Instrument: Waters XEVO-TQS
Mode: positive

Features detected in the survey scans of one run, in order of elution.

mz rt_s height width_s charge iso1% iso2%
138.967 6 2.7e6 4 - - -
138.519 7 1.7e6 10 - - -
142.743 8 3.2e6 11 - - -
164.825 8 2.9e6 7 - - -
164.889 8 2.6e6 5 - - -
262.817 9 3.0e6 6 - - -
164.057 9 2.8e6 9 - - -
164.313 9 2.5e6 11 - - -
163.481 9 2.2e6 4 - - -
180.442 9 2.0e6 11 - - -
164.185 10 3.4e6 4 - - -
164.121 10 3.2e6 7 - - -
163.737 10 3.2e6 11 - - -
163.929 10 3.2e6 11 - - -
163.545 10 2.8e6 6 - - -
163.609 10 2.5e6 7 - - -
178.010 10 1.9e6 11 - - -
191.579 11 2.4e6 66 - - -
159.449 11 1.9e6 31 - - -
110.805 11 1.8e6 17 - - -
138.839 12 1.8e6 14 - - -
138.903 12 1.4e6 14 - - -
160.153 13 2.6e6 12 - - -
110.613 13 1.8e6 14 - - -
172.954 13 1.5e6 5 - - -
183.771 14 2.8e6 8 - - -
147.160 14 2.5e6 8 - - -
137.431 14 2.3e6 12 - - -
118.549 14 2.1e6 10 - - -
191.323 14 1.7e6 15 - - -
202.588 15 3.2e6 26 - - -
192.219 15 2.5e6 27 - - -
173.978 15 2.5e6 23 - - -
191.515 15 2.4e6 8 - - -
138.135 15 2.4e6 8 - - -
111.189 15 2.0e6 18 - - -
184.027 15 1.8e6 21 - - -
175.322 15 1.7e6 14 - - -
260.961 15 1.4e6 7 - - -
161.945 16 2.8e6 13 - - -
